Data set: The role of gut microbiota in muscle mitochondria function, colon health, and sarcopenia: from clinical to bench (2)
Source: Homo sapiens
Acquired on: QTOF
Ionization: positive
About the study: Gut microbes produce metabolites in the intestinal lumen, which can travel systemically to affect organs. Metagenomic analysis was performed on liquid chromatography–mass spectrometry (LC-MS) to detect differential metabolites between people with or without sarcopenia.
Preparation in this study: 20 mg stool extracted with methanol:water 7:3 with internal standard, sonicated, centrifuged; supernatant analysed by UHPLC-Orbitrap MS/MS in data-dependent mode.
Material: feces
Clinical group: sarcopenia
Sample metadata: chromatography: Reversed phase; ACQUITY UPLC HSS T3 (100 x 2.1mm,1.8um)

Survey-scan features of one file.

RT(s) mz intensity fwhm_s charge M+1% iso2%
121 231.170 1.5e3 6 - - -
121 274.108 7.2e2 4 - - -
121 341.136 5.7e2 5 - - -
121 169.096 4.9e2 3 - - -
121 216.123 4.9e2 4 - - -
121 223.144 4.8e2 14 - - -
121 253.126 4.5e2 2 - - -
121 170.081 3.3e2 7 - - -
121 190.050 3.0e2 5 - - -
121 127.087 1.2e3 3 - - -
121 187.064 1.1e3 105 - - -
121 448.204 9.1e2 5 - - -
121 191.079 8.4e2 4 - - -
121 269.100 5.4e2 2 - - -
121 260.113 4.4e2 3 - - -
121 86.061 4.0e2 12 - - -
121 275.197 3.7e2 4 - - -
121 229.118 3.6e2 3 - - -
121 298.133 3.3e2 3 - - -
122 142.086 6.4e2 7 - - -
122 156.113 6.1e2 3 - - -
122 282.096 4.7e2 5 - - -
122 118.086 4.6e2 4 - - -
122 253.154 3.5e2 5 - - -
122 142.954 3.4e2 10 - - -
122 128.951 3.2e2 7 - - -
122 354.156 2.6e2 3 - - -
122 325.139 2.5e2 3 - - -
122 393.201 1.5e3 3 1 27 -
122 113.963 7.2e2 77 - - -
122 277.191 5.3e2 2 - - -
122 239.140 4.7e2 12 - - -
122 165.054 4.7e2 4 - - -
122 261.144 4.0e2 3 - - -
122 401.189 3.1e2 2 - - -
123 222.075 7.7e2 4 - - -
123 200.091 5.1e2 3 - - -
123 268.121 4.3e2 3 - - -
123 330.163 3.5e2 3 - - -
123 262.069 3.2e2 3 - - -
123 207.113 3.1e2 4 - - -
123 202.107 1.4e3 3 - - -
123 258.069 1.3e3 3 - - -
123 316.223 1.0e3 3 - - -
123 90.056 9.6e2 3 - - -
123 184.096 6.4e2 3 - - -
123 461.208 6.4e2 2 - - -
123 308.115 3.1e2 5 - - -
123 266.146 3.0e2 3 - - -
124 235.107 5.4e2 11 - - -
124 277.118 3.0e2 5 - - -
124 100.973 2.3e2 3 - - -
124 299.171 1.4e3 3 - - -
124 144.102 1.2e3 3 - - -
124 166.050 9.2e2 3 - - -
124 300.144 8.1e2 5 - - -
124 126.091 7.1e2 3 - - -
124 236.092 6.6e2 12 - - -
124 638.261 3.8e2 2 - - -
125 254.139 8.6e2 5 - - -
125 205.058 8.1e2 3 - - -
125 284.119 3.9e2 3 - - -
125 269.185 1.1e3 4 - - -
125 309.144 6.5e2 18 - - -
125 382.150 6.0e2 3 - - -
125 234.124 5.4e2 4 - - -
125 342.045 5.1e2 5 - - -
125 327.155 4.3e2 9 - - -
125 199.106 4.0e2 4 - - -
125 269.155 3.6e2 4 - - -
125 289.938 3.3e2 10 - - -
126 264.132 3.1e2 2 - - -
126 204.068 1.2e3 3 - - -
126 71.060 9.9e2 5 - - -
126 360.033 7.3e2 4 - - -
126 113.017 6.4e2 4 - - -
126 366.164 3.3e2 4 - - -
126 293.150 3.1e2 15 - - -
127 254.102 1.1e3 7 - - -
127 409.146 6.6e2 3 - - -
127 339.156 4.6e2 22 - - -
127 186.058 3.7e2 2 - - -
127 96.962 3.4e2 6 - - -
127 138.012 3.0e2 2 - - -
127 187.087 3.5e2 12 - - -
127 275.159 3.4e2 2 - - -
128 226.108 7.2e2 21 - - -
128 297.143 4.8e2 7 - - -
128 197.127 3.8e2 2 - - -
128 257.150 3.5e2 5 - - -
128 271.081 1.1e3 4 - - -
128 307.132 7.7e2 5 - - -
128 293.063 6.9e2 4 - - -
128 214.106 4.2e2 5 - - -
128 85.029 4.0e2 6 - - -
128 198.076 2.6e2 12 - - -
129 311.073 1.4e3 3 - - -
129 286.128 9.3e2 3 - - -
129 363.190 5.8e2 4 - - -
129 256.127 4.4e2 6 - - -
129 228.134 3.9e2 4 - - -
129 240.085 3.7e2 5 - - -
129 308.112 3.2e2 3 - - -
129 123.044 4.5e2 5 - - -
129 289.210 4.5e2 2 - - -
129 177.949 4.5e2 22 - - -
129 391.162 3.9e2 3 - - -
129 322.130 3.2e2 6 - - -
129 337.141 2.8e2 4 - - -
130 181.072 6.0e2 3 - - -
130 235.079 5.4e2 2 - - -
130 334.184 5.3e2 4 - - -
130 114.091 3.4e2 3 - - -
130 142.954 2.9e2 4 - - -
130 215.139 7.4e2 2 - - -
130 368.132 7.3e2 4 - - -
130 275.196 5.0e2 3 - - -
130 138.018 4.8e2 3 - - -
130 164.093 4.6e2 3 - - -
130 170.080 4.4e2 4 - - -
130 346.149 3.8e2 2 - - -
130 218.102 3.7e2 3 - - -
131 86.096 1.4e3 5 - - -
131 263.139 6.5e2 4 - - -
131 342.204 6.3e2 3 - - -
131 280.125 4.8e2 5 - - -
131 282.133 4.6e2 6 - - -
131 253.154 4.3e2 6 - - -
131 323.169 3.7e2 3 - - -
131 235.107 3.4e2 7 - - -
131 165.132 3.3e2 9 - - -
131 258.217 6.9e2 3 - - -
131 268.118 6.2e2 8 - - -
131 142.049 5.9e2 4 - - -
131 114.055 4.3e2 4 - - -
131 457.131 3.2e2 3 - - -
132 260.053 1.1e3 5 - - -
132 240.121 5.2e2 4 - - -
132 216.123 3.1e2 3 - - -
132 228.069 6.5e2 3 - - -
132 186.112 6.5e2 3 - - -
132 141.091 6.4e2 2 - - -
132 289.119 3.7e2 3 - - -
132 97.065 3.4e2 4 - - -
132 128.951 3.3e2 3 - - -
132 367.147 3.0e2 9 - - -
133 112.086 6.4e2 4 - - -
133 83.050 5.2e2 6 - - -
133 155.070 4.6e2 28 - - -
133 194.039 4.5e2 5 - - -
133 213.073 4.2e2 5 - - -
133 84.045 4.2e2 5 - - -
133 195.112 3.7e2 3 - - -
133 293.155 2.9e2 3 - - -
133 225.074 9.9e2 3 - - -
133 299.170 9.5e2 5 - - -
133 95.061 7.1e2 4 - - -
133 137.060 6.6e2 4 - - -
133 387.125 4.7e2 3 - - -
133 334.177 4.4e2 5 - - -
133 298.129 4.1e2 10 - - -
133 249.123 3.3e2 5 - - -
133 321.144 2.6e2 7 - - -
134 295.174 9.2e2 3 - - -
134 254.149 7.1e2 4 - - -
134 322.201 4.3e2 2 - - -
134 262.107 3.5e2 4 - - -
134 409.146 9.4e2 3 - - -
134 182.045 8.4e2 4 - - -
134 237.123 7.1e2 5 - - -
134 351.156 4.4e2 5 - - -
134 230.158 3.7e2 9 - - -
134 164.034 3.3e2 3 - - -
134 385.111 3.3e2 2 - - -
135 343.222 1.2e3 3 - - -
135 171.040 5.1e2 3 - - -
135 257.100 4.9e2 12 - - -
135 181.086 4.8e2 7 - - -
135 288.191 4.8e2 2 - - -
135 302.207 4.3e2 4 - - -
135 280.119 4.1e2 6 - - -
135 432.190 1.2e3 3 1 32 -
135 207.111 1.2e3 3 - - -
135 299.123 1.1e3 3 - - -
135 127.039 1.1e3 4 - - -
135 223.058 1.0e3 3 - - -
135 201.076 8.2e2 3 - - -
135 248.026 5.8e2 7 - - -
135 454.173 5.7e2 4 - - -
135 210.079 5.7e2 6 - - -
135 222.079 5.2e2 4 - - -
135 232.061 4.3e2 6 - - -
135 267.139 4.1e2 2 - - -
135 98.962 3.7e2 7 - - -
135 152.071 3.3e2 7 - - -
135 383.182 3.1e2 3 - - -
136 126.091 1.0e3 3 - - -
136 255.084 6.8e2 6 - - -
136 246.008 5.5e2 3 - - -
136 281.150 5.0e2 4 - - -
